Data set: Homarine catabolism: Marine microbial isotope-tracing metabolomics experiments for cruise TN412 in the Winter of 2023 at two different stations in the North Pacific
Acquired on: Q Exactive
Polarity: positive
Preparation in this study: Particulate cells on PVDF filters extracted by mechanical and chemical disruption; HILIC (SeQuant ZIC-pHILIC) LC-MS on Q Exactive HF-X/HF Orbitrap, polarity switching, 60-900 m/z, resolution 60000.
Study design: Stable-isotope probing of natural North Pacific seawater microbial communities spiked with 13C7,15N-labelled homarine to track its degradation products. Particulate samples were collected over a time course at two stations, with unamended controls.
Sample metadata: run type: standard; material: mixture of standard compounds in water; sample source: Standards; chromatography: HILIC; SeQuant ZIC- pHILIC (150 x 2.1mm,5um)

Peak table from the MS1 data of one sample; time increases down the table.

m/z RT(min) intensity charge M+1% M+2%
131.057 11.74 2.6e4 - - -
183.062 11.76 6.4e4 - - -
113.110 11.77 9.7e4 - - -
112.051 11.77 4.0e4 - - -
278.072 11.77 2.8e4 - - -
96.089 11.79 2.0e5 - - -
200.042 11.80 2.9e4 - - -
215.164 11.80 2.7e4 - - -
188.923 11.80 2.5e4 - - -
95.050 11.82 8.7e4 - - -
130.933 11.82 3.2e4 - - -
118.123 11.82 2.7e4 - - -
141.005 11.83 3.1e4 - - -
75.056 11.85 2.2e5 - - -
60.058 11.85 4.6e4 - - -
137.984 11.87 3.9e4 - - -
340.083 11.87 3.0e4 - - -
201.039 11.87 2.9e4 - - -
184.029 11.87 2.8e4 - - -
95.050 11.88 8.4e4 - - -
295.060 11.88 7.6e4 - - -
212.938 11.88 3.6e4 - - -
253.965 11.88 3.4e4 - - -
237.987 11.90 1.2e5 - - -
113.110 11.90 1.0e5 - - -
98.097 11.90 6.9e4 - - -
118.035 11.90 6.5e4 - - -
234.185 11.90 3.4e4 - - -
314.998 11.90 2.9e4 - - -
171.959 11.90 2.9e4 - - -
163.033 11.90 2.6e4 - - -
112.051 11.91 3.8e4 - - -
353.936 11.93 3.1e4 - - -
226.180 11.93 2.6e4 - - -
171.138 11.93 2.5e4 - - -
93.070 11.95 8.4e4 - - -
299.001 11.98 3.9e4 - - -
239.977 11.98 2.7e4 - - -
261.006 11.98 2.5e4 - - -
112.051 11.99 4.3e4 - - -
333.027 11.99 2.5e4 - - -
237.039 11.99 2.5e4 - - -
141.005 12.01 2.8e4 - - -
260.055 12.03 8.1e4 - - -
138.022 12.03 6.9e4 - - -
60.058 12.03 5.0e4 - - -
217.995 12.03 4.5e4 - - -
235.006 12.03 4.4e4 - - -
91.543 12.03 3.3e4 - - -
274.986 12.03 3.2e4 - - -
89.060 12.03 2.8e4 - - -
219.029 12.04 2.2e5 1 13 -
178.015 12.04 1.3e5 - - -
113.110 12.04 9.1e4 - - -
259.009 12.04 7.2e4 - - -
300.035 12.04 5.0e4 - - -
156.983 12.04 3.1e4 - - -
216.006 12.04 3.1e4 - - -
130.086 12.04 3.0e4 - - -
199.997 12.04 2.9e4 - - -
199.006 12.04 2.6e4 - - -
105.070 12.06 3.5e4 - - -
343.547 12.06 2.9e4 - - -
173.059 12.06 2.4e4 - - -
250.051 12.07 3.1e4 - - -
86.097 12.09 1.6e5 - - -
385.532 12.09 4.8e4 - - -
234.077 12.10 1.5e5 - - -
666.122 12.10 7.0e4 - - -
213.094 12.10 3.0e4 - - -
686.087 12.12 1.0e5 1 47 -
95.050 12.12 9.7e4 - - -
150.065 12.12 4.5e4 - - -
70.029 12.12 3.4e4 - - -
131.118 12.12 2.8e4 - - -
564.038 12.12 2.8e4 - - -
333.565 12.13 5.4e4 - - -
215.089 12.13 3.7e4 - - -
542.069 12.15 6.4e4 - - -
211.057 12.15 4.3e4 - - -
363.537 12.15 3.7e4 - - -
252.083 12.15 2.7e4 - - -
165.051 12.16 4.4e4 - - -
136.087 12.16 2.9e4 - - -
270.148 12.18 5.2e4 - - -
364.060 12.18 3.7e4 - - -
559.159 12.18 3.3e4 - - -
340.036 12.20 2.0e5 - - -
210.087 12.20 1.4e5 - - -
156.077 12.20 1.3e5 - - -
77.039 12.20 5.2e4 - - -
370.052 12.20 4.8e4 - - -
233.038 12.20 4.7e4 - - -
152.082 12.20 2.6e4 - - -
136.062 12.21 1.1e5 - - -
411.067 12.21 1.0e5 - - -
228.111 12.21 7.4e4 - - -
181.108 12.21 6.1e4 - - -
398.041 12.21 4.5e4 - - -
315.158 12.21 4.1e4 - - -
171.062 12.21 4.1e4 - - -
199.181 12.21 3.6e4 - - -
141.005 12.21 3.0e4 - - -
194.077 12.21 2.6e4 - - -
72.045 12.23 1.5e5 - - -
91.055 12.23 1.2e5 - - -
128.071 12.23 5.3e4 - - -
83.018 12.23 2.9e4 - - -
69.045 12.23 2.8e4 - - -
249.096 12.24 6.7e4 - - -
271.104 12.24 3.0e4 - - -
290.110 12.26 8.9e4 - - -
112.062 12.26 6.3e4 - - -
223.104 12.26 5.7e4 - - -
412.104 12.26 4.9e4 - - -
115.095 12.26 4.4e4 - - -
198.087 12.26 4.1e4 - - -
128.082 12.26 3.8e4 - - -
209.103 12.26 3.5e4 - - -
208.093 12.26 2.9e4 - - -
80.050 12.27 1.5e5 - - -
95.050 12.27 1.1e5 - - -
189.124 12.27 3.7e4 - - -
68.050 12.29 1.2e5 - - -
105.068 12.29 8.2e4 - - -
457.114 12.29 7.6e4 - - -
82.066 12.29 4.5e4 - - -
141.005 12.29 3.9e4 - - -
112.051 12.29 3.9e4 - - -
114.061 12.29 2.9e4 - - -
94.546 12.30 8.4e4 - - -
167.067 12.30 6.7e4 - - -
399.109 12.30 4.3e4 - - -
79.042 12.30 3.3e4 - - -
149.117 12.30 3.2e4 - - -
93.045 12.33 3.4e4 - - -
249.083 12.33 2.8e4 - - -
95.050 12.35 1.1e5 - - -
144.066 12.35 8.3e4 - - -
60.058 12.35 5.9e4 - - -
102.055 12.36 1.8e5 - - -
253.067 12.36 9.3e4 - - -
251.124 12.36 4.4e4 - - -
293.134 12.36 4.1e4 - - -
400.244 12.36 3.0e4 - - -
396.395 12.36 2.8e4 - - -
353.936 12.36 2.5e4 - - -
235.129 12.38 1.9e5 - - -
171.077 12.38 1.0e5 - - -
275.049 12.38 4.4e4 - - -
209.077 12.38 2.6e4 - - -
83.038 12.39 3.6e4 - - -
60.064 12.41 1.9e5 - - -
73.532 12.41 3.7e4 - - -
269.044 12.41 2.6e4 - - -
63.064 12.41 2.4e4 - - -
212.139 12.43 8.6e4 - - -
354.099 12.43 4.3e4 - - -
296.985 12.43 4.0e4 - - -
136.006 12.43 3.2e4 - - -
156.013 12.43 2.5e4 - - -
112.421 12.43 2.5e4 - - -
91.055 12.44 1.2e5 - - -
298.019 12.44 5.1e4 - - -
232.990 12.44 4.4e4 - - -
91.051 12.44 2.5e4 - - -
95.050 12.46 9.8e4 - - -
105.070 12.46 3.6e4 - - -
258.040 12.46 3.5e4 - - -
342.009 12.46 3.5e4 - - -
235.023 12.47 3.0e4 - - -
238.995 12.49 6.1e4 - - -
226.180 12.49 3.1e4 - - -
217.013 12.50 1.6e5 - - -
219.011 12.50 5.6e4 - - -
123.011 12.50 4.3e4 - - -
141.005 12.50 3.9e4 - - -
221.044 12.50 3.6e4 - - -
241.004 12.50 3.1e4 - - -
308.091 12.50 2.6e4 - - -
102.022 12.52 1.1e5 - - -
310.045 12.52 2.4e4 - - -
75.056 12.53 2.3e5 - - -
193.134 12.53 3.2e4 - - -
143.049 12.55 2.2e5 - - -
244.060 12.55 1.2e5 - - -
112.051 12.55 3.8e4 - - -
138.028 12.55 2.5e4 - - -
203.034 12.56 1.1e5 - - -
162.020 12.56 6.1e4 - - -
202.000 12.56 4.0e4 - - -
302.051 12.56 3.5e4 - - -
301.017 12.56 2.7e4 - - -
101.026 12.58 1.0e5 - - -
94.546 12.61 8.2e4 - - -
282.030 12.61 2.6e4 - - -
271.008 12.63 2.8e4 - - -
186.944 12.63 2.5e4 - - -
60.058 12.64 6.0e4 - - -
112.051 12.66 4.4e4 - - -
